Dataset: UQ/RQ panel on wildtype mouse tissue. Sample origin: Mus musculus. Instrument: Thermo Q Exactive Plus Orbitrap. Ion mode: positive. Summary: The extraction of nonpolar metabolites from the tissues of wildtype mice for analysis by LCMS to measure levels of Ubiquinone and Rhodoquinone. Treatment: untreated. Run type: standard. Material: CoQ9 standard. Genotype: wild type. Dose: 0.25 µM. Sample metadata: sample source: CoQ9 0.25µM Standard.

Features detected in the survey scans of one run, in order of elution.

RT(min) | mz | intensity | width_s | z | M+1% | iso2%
0.09 | 702.414 | 3.1e4 | 4 | - | - | -
0.09 | 685.436 | 1.9e4 | 5 | - | - | -
0.11 | 813.545 | 1.6e4 | 4 | - | - | -
0.14 | 905.596 | 2.4e4 | 8 | - | - | -
0.14 | 620.439 | 1.8e4 | 22 | - | - | -
0.15 | 812.620 | 1.7e4 | 2 | - | - | -
0.43 | 667.591 | 1.7e4 | 2 | - | - | -
0.43 | 666.920 | 3.5e4 | 2 | 1 | 38 | -
0.43 | 711.117 | 2.5e4 | 1 | - | - | -
0.43 | 688.771 | 1.8e4 | 1 | 3 | 202 | -
0.43 | 743.868 | 4.0e4 | 2 | - | - | -
0.43 | 688.935 | 2.8e4 | 2 | 2 | 63 | -
0.43 | 718.041 | 2.5e4 | 1 | - | - | -
0.43 | 696.607 | 2.5e4 | 2 | - | - | -
0.43 | 674.757 | 2.3e4 | 1 | - | - | -
0.43 | 725.791 | 2.2e4 | 1 | - | - | -
0.43 | 630.732 | 2.2e4 | 2 | 2 | 61 | -
0.43 | 710.947 | 1.9e4 | 2 | 3 | 109 | -
0.43 | 779.087 | 1.8e4 | 2 | - | - | -
0.43 | 796.897 | 1.8e4 | 2 | - | - | -
0.43 | 685.422 | 1.7e4 | 1 | 1 | 64 | -
0.44 | 681.764 | 3.9e4 | 2 | - | - | -
0.44 | 744.067 | 3.8e4 | 2 | - | - | -
0.44 | 674.595 | 3.2e4 | 2 | - | - | -
0.44 | 770.284 | 2.8e4 | 2 | - | - | -
0.44 | 630.075 | 2.8e4 | 1 | - | - | -
0.44 | 703.775 | 2.8e4 | 1 | - | - | -
0.44 | 761.878 | 2.5e4 | 2 | - | - | -
0.44 | 718.628 | 2.2e4 | 2 | - | - | -
0.44 | 735.665 | 1.7e4 | 4 | - | - | -
0.44 | 761.686 | 1.7e4 | 2 | - | - | -
0.44 | 770.686 | 1.7e4 | 3 | - | - | -
0.44 | 788.094 | 1.6e4 | 2 | - | - | -
0.44 | 752.873 | 3.4e4 | 2 | - | - | -
0.44 | 682.829 | 3.0e4 | 3 | - | - | -
0.44 | 770.481 | 2.7e4 | 2 | - | - | -
0.44 | 734.861 | 2.6e4 | 3 | 1 | 65 | -
0.44 | 652.082 | 2.5e4 | 2 | - | - | -
0.44 | 622.729 | 2.4e4 | 2 | 1 | 41 | -
0.44 | 666.747 | 2.4e4 | 1 | 3 | 173 | -
0.44 | 644.742 | 2.4e4 | 2 | - | - | -
0.44 | 726.859 | 2.3e4 | 1 | - | - | -
0.44 | 753.071 | 2.2e4 | 3 | - | - | -
0.44 | 652.736 | 2.0e4 | 1 | 2 | 60 | -
0.44 | 709.642 | 1.8e4 | 2 | - | - | -
0.44 | 735.461 | 4.0e4 | 2 | - | - | -
0.44 | 744.269 | 3.9e4 | 2 | - | - | -
0.44 | 752.669 | 3.6e4 | 2 | 1 | 16 | -
0.44 | 601.048 | 3.1e4 | 2 | 3 | 58 | -
0.44 | 600.882 | 3.0e4 | 2 | 3 | 60 | -
0.44 | 744.466 | 3.0e4 | 1 | - | - | -
0.44 | 689.270 | 2.9e4 | 3 | - | - | -
0.44 | 709.245 | 2.7e4 | 2 | - | - | -
0.44 | 779.289 | 2.6e4 | 2 | - | - | -
0.44 | 743.666 | 2.5e4 | 2 | - | - | -
0.44 | 703.609 | 2.3e4 | 2 | - | - | -
0.44 | 815.262 | 2.1e4 | 2 | - | - | -
0.44 | 638.080 | 1.7e4 | 2 | - | - | -
0.44 | 761.285 | 1.6e4 | 1 | 1 | 51 | -
0.44 | 682.030 | 3.7e4 | 1 | 1 | 55 | -
0.44 | 700.438 | 3.6e4 | 2 | - | - | -
0.44 | 667.256 | 3.6e4 | 2 | - | - | -
0.44 | 726.055 | 3.5e4 | 2 | 1 | 35 | -
0.44 | 656.416 | 3.1e4 | 2 | - | - | -
0.44 | 696.270 | 3.1e4 | 1 | - | - | -
0.44 | 603.184 | 2.9e4 | 2 | - | - | -
0.44 | 696.618 | 2.1e4 | 1 | - | - | -
0.44 | 674.026 | 2.1e4 | 3 | - | - | -
0.44 | 608.057 | 2.1e4 | 2 | - | - | -
0.44 | 804.005 | 2.0e4 | 2 | - | - | -
0.44 | 691.832 | 1.9e4 | 3 | - | - | -
0.44 | 815.510 | 1.9e4 | 2 | - | - | -
0.44 | 837.274 | 1.8e4 | 3 | 2 | 59 | -
0.44 | 826.265 | 1.7e4 | 2 | 2 | 79 | -
0.45 | 602.982 | 3.7e4 | 2 | - | - | -
0.45 | 620.795 | 3.5e4 | 3 | - | - | -
0.45 | 611.588 | 3.5e4 | 2 | - | - | -
0.45 | 761.471 | 2.6e4 | 2 | - | - | -
0.45 | 630.065 | 2.4e4 | 1 | 1 | 42 | -
0.45 | 620.991 | 2.3e4 | 2 | - | - | -
0.45 | 692.029 | 2.1e4 | 3 | - | - | -
0.45 | 700.837 | 2.1e4 | 1 | - | - | -
0.45 | 603.385 | 2.1e4 | 2 | - | - | -
0.45 | 656.810 | 1.8e4 | 2 | - | - | -
0.45 | 621.197 | 1.8e4 | 2 | - | - | -
0.45 | 826.015 | 1.7e4 | 2 | 2 | 135 | -
0.45 | 638.606 | 3.9e4 | 2 | - | - | -
0.45 | 647.421 | 3.5e4 | 2 | - | - | -
0.45 | 691.633 | 3.5e4 | 2 | - | - | -
0.45 | 638.004 | 3.5e4 | 3 | - | - | -
0.45 | 771.230 | 2.8e4 | 1 | - | - | -
0.45 | 738.460 | 2.8e4 | 5 | - | - | -
0.45 | 749.221 | 2.4e4 | 2 | - | - | -
0.45 | 787.611 | 2.4e4 | 1 | - | - | -
0.45 | 704.941 | 2.3e4 | 2 | 2 | 104 | -
0.45 | 600.716 | 2.1e4 | 2 | 1 | 37 | -
0.45 | 661.412 | 2.1e4 | 2 | - | - | -
0.45 | 782.242 | 2.0e4 | 2 | - | - | -
0.45 | 793.247 | 2.0e4 | 3 | 2 | 68 | -
0.45 | 638.810 | 1.9e4 | 2 | - | - | -
0.45 | 645.574 | 1.7e4 | 2 | - | - | -
0.45 | 881.300 | 1.7e4 | 1 | - | - | -
0.45 | 611.989 | 3.9e4 | 3 | - | - | -
0.45 | 620.386 | 3.7e4 | 2 | - | - | -
0.45 | 665.220 | 3.3e4 | 2 | - | - | -
0.45 | 612.185 | 3.1e4 | 4 | 1 | 28 | -
0.45 | 629.800 | 3.0e4 | 3 | - | - | -
0.45 | 694.187 | 2.5e4 | 2 | - | - | -
0.45 | 771.480 | 2.5e4 | 4 | - | - | -
0.45 | 683.427 | 2.4e4 | 2 | - | - | -
0.45 | 804.502 | 2.3e4 | 3 | - | - | -
0.45 | 738.215 | 2.2e4 | 2 | - | - | -
0.45 | 656.611 | 2.1e4 | 2 | - | - | -
0.45 | 727.453 | 3.3e4 | 3 | 1 | 28 | -
0.45 | 716.201 | 2.7e4 | 2 | 2 | 63 | -
0.45 | 602.783 | 2.6e4 | 2 | - | - | -
0.45 | 727.220 | 2.2e4 | 1 | - | - | -
0.45 | 748.970 | 1.9e4 | 1 | 2 | 129 | -
0.46 | 638.992 | 2.1e4 | 0 | - | - | -
0.46 | 804.257 | 2.0e4 | 2 | - | - | -
0.46 | 793.493 | 1.9e4 | 3 | - | - | -
0.46 | 647.613 | 1.7e4 | 3 | - | - | -
0.46 | 684.204 | 3.6e4 | 233 | - | - | -
0.46 | 760.223 | 3.1e4 | 4 | - | - | -
0.47 | 606.718 | 2.9e4 | 3 | - | - | -
0.48 | 683.411 | 3.2e4 | 3 | - | - | -
0.48 | 682.032 | 2.2e4 | 1 | - | - | -
0.48 | 727.211 | 1.8e4 | 2 | - | - | -
0.48 | 834.509 | 2.1e4 | 1 | 2 | 82 | -
0.48 | 674.258 | 1.9e4 | 2 | 2 | 60 | -
0.48 | 665.453 | 1.8e4 | 1 | - | - | -
0.48 | 715.943 | 2.8e4 | 2 | 2 | 90 | -
0.48 | 630.558 | 2.6e4 | 2 | - | - | -
0.48 | 615.547 | 1.9e4 | 1 | - | - | -
0.49 | 693.932 | 3.6e4 | 2 | 1 | 44 | -
0.49 | 749.457 | 2.2e4 | 2 | - | - | -
0.49 | 903.561 | 2.0e4 | 3 | - | - | -
0.49 | 760.469 | 1.9e4 | 3 | - | - | -
0.49 | 737.951 | 1.9e4 | 2 | - | - | -
0.49 | 638.882 | 3.4e4 | 3 | 2 | 96 | -
0.49 | 813.006 | 3.3e4 | 3 | - | - | -
0.49 | 621.385 | 3.1e4 | 4 | - | - | -
0.49 | 682.923 | 2.8e4 | 1 | - | - | -
0.49 | 661.394 | 2.8e4 | 2 | - | - | -
0.49 | 704.919 | 2.6e4 | 3 | 2 | 84 | -
0.49 | 737.962 | 1.9e4 | 4 | - | - | -
0.49 | 834.496 | 1.8e4 | 1 | - | - | -
0.49 | 640.397 | 1.7e4 | 3 | - | - | -
0.49 | 628.390 | 3.5e4 | 2 | 2 | 62 | -
0.49 | 791.483 | 2.9e4 | 2 | - | - | -
0.49 | 770.474 | 2.9e4 | 3 | - | - | -
0.49 | 665.440 | 2.3e4 | 5 | - | - | -
0.49 | 753.465 | 1.9e4 | 2 | - | - | -
0.49 | 704.432 | 1.8e4 | 2 | - | - | -
0.49 | 619.368 | 1.6e4 | 2 | - | - | -
0.50 | 660.894 | 3.8e4 | 2 | - | - | -
0.50 | 649.907 | 3.8e4 | 2 | 1 | 47 | -
0.50 | 694.431 | 3.3e4 | 3 | - | - | -
0.50 | 637.557 | 2.0e4 | 1 | - | - | -
0.50 | 629.532 | 2.2e4 | 1 | - | - | -
0.50 | 726.940 | 1.9e4 | 2 | - | - | -
0.50 | 813.672 | 1.9e4 | 7 | - | - | -
0.51 | 782.567 | 1.7e4 | 2 | - | - | -
0.51 | 643.405 | 2.0e4 | 3 | - | - | -
0.51 | 784.605 | 1.8e4 | 1 | - | - | -
0.51 | 641.369 | 3.4e4 | 3 | - | - | -
0.51 | 858.526 | 3.3e4 | 2 | - | - | -
0.51 | 685.404 | 2.5e4 | 2 | - | - | -
0.51 | 808.588 | 1.7e4 | 2 | - | - | -
0.52 | 708.499 | 3.9e4 | 6 | - | - | -
0.52 | 812.624 | 2.1e4 | 3 | - | - | -
0.52 | 990.607 | 1.6e4 | 3 | 1 | 73 | -
0.52 | 946.580 | 2.6e4 | 3 | 1 | 47 | -
0.52 | 685.206 | 2.5e4 | 230 | - | - | -
0.52 | 784.586 | 2.1e4 | 1 | 1 | 51 | -
0.52 | 729.418 | 2.0e4 | 4 | - | - | -
0.52 | 905.595 | 3.8e4 | 13 | 1 | 58 | -
0.52 | 902.556 | 3.0e4 | 3 | - | - | -
0.52 | 620.447 | 2.7e4 | 2 | - | - | -
0.52 | 759.576 | 2.5e4 | 6 | - | - | -
0.52 | 766.542 | 2.3e4 | 4 | - | - | -
0.52 | 722.504 | 2.2e4 | 4 | 1 | 36 | -
0.52 | 782.582 | 2.0e4 | 1 | - | - | -
0.52 | 734.571 | 1.9e4 | 4 | - | - | -
0.52 | 801.695 | 1.9e4 | 3 | - | - | -
0.52 | 790.615 | 1.7e4 | 7 | - | - | -
0.52 | 634.455 | 2.3e4 | 7 | - | - | -
0.52 | 678.479 | 2.1e4 | 8 | - | - | -
0.52 | 859.532 | 2.1e4 | 4 | - | - | -
0.52 | 621.397 | 1.9e4 | 1 | - | - | -
0.53 | 813.509 | 3.1e4 | 5 | 1 | 62 | -
0.53 | 784.482 | 1.9e4 | 2 | 1 | 38 | -
0.53 | 657.366 | 2.8e4 | 1 | - | - | -
0.53 | 635.377 | 2.3e4 | 1 | - | - | -
0.53 | 673.331 | 1.9e4 | 1 | - | - | -
0.53 | 629.313 | 3.9e4 | 1 | 1 | 28 | -
0.53 | 629.548 | 3.5e4 | 8 | - | - | -
0.54 | 738.481 | 1.8e4 | 2 | - | - | -
0.54 | 650.430 | 2.6e4 | 1 | 1 | 39 | -
0.54 | 752.504 | 2.1e4 | 2 | - | - | -
0.54 | 694.456 | 2.1e4 | 1 | 1 | 47 | -
0.55 | 708.488 | 3.3e4 | 1 | - | - | -
0.55 | 606.404 | 3.2e4 | 1 | - | - | -
0.56 | 620.438 | 3.5e4 | 3 | - | - | -
0.56 | 722.497 | 1.9e4 | 3 | - | - | -
0.56 | 680.434 | 1.8e4 | 2 | - | - | -
0.57 | 812.539 | 3.2e4 | 3 | - | - | -
0.57 | 813.522 | 1.7e4 | 2 | - | - | -
0.66 | 812.519 | 2.4e4 | 5 | - | - | -
0.66 | 741.469 | 1.6e4 | 2 | - | - | -
0.70 | 810.604 | 1.7e4 | 3 | 1 | 44 | -
0.76 | 810.602 | 2.3e4 | 7 | - | - | -
0.76 | 701.409 | 3.6e4 | 3 | - | - | -
0.76 | 909.547 | 3.7e4 | 3 | 1 | 42 | -
0.77 | 817.468 | 1.8e4 | 2 | 1 | 50 | -
0.77 | 685.389 | 1.7e4 | 1 | - | - | -
0.77 | 909.543 | 3.5e4 | 2 | 1 | 47 | -
0.80 | 790.590 | 3.9e4 | 3 | - | - | -
0.81 | 791.588 | 1.8e4 | 3 | - | - | -
0.82 | 648.465 | 2.6e4 | 5 | - | - | -
0.82 | 792.571 | 2.2e4 | 2 | - | - | -
0.83 | 741.496 | 1.9e4 | 2 | 2 | 66 | -
0.83 | 748.539 | 2.5e4 | 2 | 1 | 47 | 26
0.84 | 848.636 | 2.4e4 | 2 | 1 | 48 | -
0.84 | 601.524 | 2.3e4 | 7 | - | - | -
0.84 | 709.514 | 2.0e4 | 3 | - | - | -
0.85 | 719.484 | 1.7e4 | 3 | 2 | 73 | -
0.85 | 704.517 | 3.3e4 | 2 | 1 | 32 | -
0.87 | 660.490 | 3.4e4 | 2 | 1 | 43 | -
0.88 | 884.598 | 2.0e4 | 2 | 1 | 67 | -
0.89 | 616.465 | 4.0e4 | 2 | - | - | -
0.89 | 754.508 | 1.7e4 | 3 | 2 | 62 | -
0.90 | 709.516 | 3.0e4 | 2 | - | - | -
0.90 | 784.590 | 1.7e4 | 54 | 1 | 47 | -
0.90 | 787.595 | 3.6e4 | 46 | - | - | -
0.90 | 810.603 | 2.5e4 | 10 | 1 | 42 | -
0.90 | 729.417 | 2.1e4 | 3 | 1 | 39 | -
0.91 | 812.540 | 3.0e4 | 18 | - | - | -
0.91 | 641.366 | 2.6e4 | 2 | - | - | -
0.91 | 702.409 | 1.6e4 | 3 | 1 | 37 | -
0.93 | 644.498 | 1.9e4 | 3 | - | - | -
0.94 | 688.585 | 2.4e4 | 1 | - | - | -
0.95 | 813.522 | 1.7e4 | 10 | - | - | -
0.96 | 746.526 | 1.8e4 | 2 | 1 | 45 | -
0.98 | 854.584 | 1.7e4 | 4 | 1 | 58 | -
0.98 | 685.385 | 1.8e4 | 4 | - | - | -
0.99 | 702.510 | 2.3e4 | 2 | 1 | 48 | -
0.99 | 799.540 | 1.8e4 | 4 | 2 | 84 | -
1.01 | 777.527 | 1.9e4 | 3 | 1 | 51 | -
1.01 | 658.475 | 3.3e4 | 2 | 1 | 42 | -
1.01 | 810.575 | 3.1e4 | 2 | - | - | -
1.03 | 790.556 | 1.6e4 | 3 | - | - | -
1.03 | 766.536 | 3.8e4 | 4 | 1 | 46 | -
1.03 | 686.203 | 2.0e4 | 232 | - | - | -
1.03 | 756.018 | 1.6e4 | 3 | - | - | -
1.04 | 755.515 | 1.9e4 | 3 | - | - | -
1.05 | 732.549 | 2.2e4 | 3 | - | - | -
1.05 | 812.519 | 3.5e4 | 4 | 1 | 57 | -
1.05 | 733.499 | 1.7e4 | 4 | - | - | -
1.07 | 790.529 | 2.0e4 | 3 | 2 | 52 | -
1.07 | 688.520 | 3.1e4 | 3 | - | - | -
1.07 | 787.611 | 2.7e4 | 2 | - | - | -
1.07 | 711.489 | 2.0e4 | 3 | 1 | 34 | -
1.07 | 806.568 | 1.7e4 | 12 | 1 | 53 | -
1.08 | 768.529 | 1.8e4 | 3 | 1 | 44 | -
1.08 | 685.390 | 1.9e4 | 3 | - | - | -
1.14 | 600.468 | 3.7e4 | 3 | 1 | 30 | -
1.15 | 607.956 | 1.7e4 | 4 | - | - | -
1.16 | 607.458 | 2.5e4 | 4 | - | - | -
1.23 | 601.525 | 4.0e4 | 3 | 1 | 40 | -
1.23 | 729.419 | 4.0e4 | 2 | 1 | 47 | -
1.23 | 773.446 | 3.9e4 | 1 | - | - | -
1.23 | 603.535 | 3.9e4 | 4 | 1 | 35 | -
1.23 | 625.392 | 3.6e4 | 1 | - | - | -
1.23 | 857.758 | 2.9e4 | 1 | 1 | 46 | -
1.23 | 669.419 | 2.8e4 | 1 | 1 | 34 | -
1.23 | 855.741 | 2.7e4 | 1 | - | - | -
1.23 | 817.471 | 2.2e4 | 1 | - | - | -
1.23 | 713.447 | 2.2e4 | 1 | - | - | -
1.23 | 621.431 | 1.7e4 | 2 | - | - | -
1.24 | 636.478 | 3.1e4 | 5 | 2 | 61 | -
1.26 | 685.389 | 1.7e4 | 1 | - | - | -
1.26 | 658.511 | 1.8e4 | 3 | 1 | 39 | -
1.27 | 730.535 | 2.5e4 | 2 | 1 | 39 | -
1.30 | 614.486 | 2.4e4 | 4 | - | - | -
1.31 | 686.511 | 3.2e4 | 3 | 1 | 57 | -
1.31 | 665.997 | 1.7e4 | 5 | - | - | -
1.31 | 601.527 | 2.1e4 | 5 | - | - | -
1.31 | 813.527 | 2.1e4 | 8 | - | - | -
1.32 | 812.541 | 3.2e4 | 26 | - | - | -
1.33 | 685.390 | 2.9e4 | 5 | - | - | -
1.33 | 625.393 | 2.0e4 | 3 | - | - | -
1.33 | 702.414 | 2.1e4 | 3 | - | - | -
1.34 | 729.418 | 2.7e4 | 4 | 1 | 46 | -
1.36 | 643.478 | 2.1e4 | 3 | - | - | -
1.37 | 787.613 | 2.9e4 | 3 | - | - | -
1.40 | 694.521 | 2.0e4 | 5 | - | - | -
1.41 | 756.549 | 2.2e4 | 3 | - | - | -
1.41 | 716.552 | 2.1e4 | 4 | 1 | 46 | -
1.42 | 813.524 | 1.7e4 | 4 | - | - | -
1.45 | 712.521 | 2.8e4 | 3 | - | - | -
1.46 | 672.527 | 3.1e4 | 4 | - | - | -
1.47 | 686.405 | 3.7e4 | 1 | - | - | -
1.47 | 601.526 | 3.6e4 | 2 | 1 | 51 | -
1.47 | 817.472 | 3.2e4 | 1 | - | - | -
1.47 | 857.763 | 2.7e4 | 1 | - | - | -
1.47 | 699.406 | 2.4e4 | 1 | - | - | -
1.47 | 855.744 | 2.4e4 | 1 | - | - | -
1.47 | 655.383 | 2.2e4 | 0 | - | - | -
1.47 | 611.355 | 2.0e4 | 1 | - | - | -
1.47 | 605.413 | 1.7e4 | 2 | - | - | -
1.47 | 743.435 | 1.6e4 | 0 | - | - | -
1.48 | 782.571 | 1.9e4 | 14 | 1 | 45 | -
1.50 | 668.496 | 3.2e4 | 3 | - | - | -
1.57 | 624.469 | 3.0e4 | 3 | 1 | 35 | -
1.58 | 656.491 | 1.7e4 | 2 | 1 | 44 | -
1.59 | 812.540 | 2.7e4 | 10 | - | - | -
1.66 | 612.470 | 1.7e4 | 4 | - | - | -
1.66 | 648.465 | 2.4e4 | 1 | - | - | -
1.68 | 802.582 | 1.9e4 | 3 | - | - | -
1.72 | 787.612 | 2.7e4 | 1 | - | - | -
1.72 | 812.542 | 3.0e4 | 2 | - | - | -
1.73 | 685.391 | 2.5e4 | 4 | - | - | -
1.74 | 702.413 | 2.2e4 | 4 | - | - | -
1.74 | 787.595 | 2.8e4 | 7 | - | - | -
1.75 | 787.613 | 2.7e4 | 2 | - | - | -
1.76 | 685.394 | 1.9e4 | 1 | - | - | -
1.82 | 642.509 | 1.8e4 | 5 | 1 | 41 | -
1.83 | 906.602 | 2.0e4 | 13 | 1 | 39 | -
1.84 | 685.391 | 2.2e4 | 5 | - | - | -
1.84 | 641.367 | 2.6e4 | 3 | - | - | -
1.84 | 812.518 | 3.4e4 | 5 | - | - | -
1.85 | 702.413 | 1.9e4 | 3 | - | - | -
1.86 | 787.612 | 2.5e4 | 1 | - | - | -
1.86 | 813.523 | 1.8e4 | 13 | - | - | -
1.89 | 784.584 | 2.7e4 | 6 | - | - | -
1.90 | 680.483 | 3.0e4 | 3 | 1 | 50 | -
1.91 | 635.470 | 1.8e4 | 2 | 2 | 54 | -
1.91 | 657.484 | 1.7e4 | 2 | 2 | 64 | -
1.92 | 613.454 | 1.7e4 | 1 | - | - | -
1.97 | 740.553 | 2.9e4 | 4 | 1 | 37 | -
1.98 | 685.390 | 1.9e4 | 5 | - | - | -
2.02 | 787.594 | 3.3e4 | 14 | - | - | -
2.05 | 696.527 | 3.2e4 | 4 | 1 | 48 | -
2.13 | 652.500 | 3.3e4 | 4 | 1 | 46 | -
2.14 | 601.524 | 2.3e4 | 8 | - | - | -
2.16 | 722.506 | 1.6e4 | 9 | 1 | 45 | -
2.16 | 641.366 | 3.7e4 | 4 | 1 | 45 | -
2.16 | 729.418 | 2.2e4 | 5 | 1 | 36 | -
2.16 | 625.393 | 1.8e4 | 6 | - | - | -
2.19 | 702.413 | 2.1e4 | 7 | - | - | -
2.20 | 906.602 | 1.7e4 | 29 | - | - | -
2.21 | 685.392 | 1.9e4 | 3 | - | - | -
2.23 | 608.474 | 2.5e4 | 4 | - | - | -
2.31 | 709.516 | 1.6e4 | 3 | - | - | -
2.37 | 713.446 | 3.8e4 | 1 | - | - | -
2.37 | 817.471 | 3.3e4 | 1 | - | - | -
2.37 | 857.761 | 2.3e4 | 1 | - | - | -
2.37 | 855.740 | 2.2e4 | 1 | - | - | -
2.37 | 774.450 | 2.1e4 | 1 | - | - | -
2.37 | 655.380 | 1.9e4 | 1 | - | - | -
2.37 | 611.355 | 1.8e4 | 1 | - | - | -
2.38 | 766.544 | 1.7e4 | 43 | - | - | -
2.40 | 812.541 | 2.8e4 | 26 | - | - | -
2.47 | 685.389 | 1.7e4 | 2 | - | - | -
2.51 | 787.594 | 3.4e4 | 29 | - | - | -
2.51 | 685.391 | 2.6e4 | 5 | - | - | -
2.52 | 729.418 | 1.8e4 | 5 | - | - | -
2.53 | 702.413 | 2.5e4 | 5 | 1 | 34 | -
2.54 | 758.223 | 2.0e4 | 126 | - | - | -
2.57 | 787.612 | 2.6e4 | 1 | - | - | -
2.66 | 729.419 | 2.6e4 | 3 | 1 | 35 | -
2.66 | 625.395 | 2.3e4 | 3 | 1 | 33 | -
2.66 | 685.390 | 3.5e4 | 3 | - | - | -
2.66 | 669.419 | 1.9e4 | 3 | 1 | 40 | -
2.66 | 773.447 | 1.7e4 | 3 | - | - | -
2.67 | 787.611 | 3.0e4 | 2 | - | - | -
2.73 | 698.543 | 1.7e4 | 5 | 1 | 39 | -
2.75 | 812.515 | 2.4e4 | 1 | - | - | -
2.78 | 812.517 | 2.6e4 | 2 | - | - | -
2.79 | 758.223 | 1.8e4 | 76 | - | - | -
2.79 | 773.444 | 2.2e4 | 3 | - | - | -
2.80 | 729.418 | 3.0e4 | 3 | 1 | 46 | 19
2.80 | 669.419 | 2.4e4 | 3 | 1 | 30 | -
2.80 | 817.473 | 1.6e4 | 4 | 1 | 40 | -
2.80 | 625.393 | 2.6e4 | 3 | 1 | 35 | -
2.80 | 713.445 | 1.6e4 | 3 | 1 | 44 | -
2.86 | 654.516 | 1.8e4 | 5 | 1 | 42 | 27
2.88 | 813.523 | 1.8e4 | 5 | - | - | -
2.89 | 812.540 | 2.8e4 | 42 | - | - | -
2.90 | 787.594 | 2.9e4 | 6 | - | - | -
2.94 | 787.611 | 2.5e4 | 1 | - | - | -
2.94 | 714.465 | 2.0e4 | 5 | 1 | 54 | -
3.00 | 773.445 | 1.8e4 | 4 | 1 | 50 | -
3.00 | 669.419 | 1.7e4 | 3 | - | - | -
3.14 | 642.370 | 1.7e4 | 4 | 1 | 40 | -
3.14 | 773.445 | 1.6e4 | 5 | 1 | 46 | -
3.26 | 787.611 | 2.8e4 | 4 | - | - | -
3.27 | 729.419 | 2.5e4 | 9 | 1 | 48 | -
3.43 | 702.411 | 2.3e4 | 4 | - | - | -
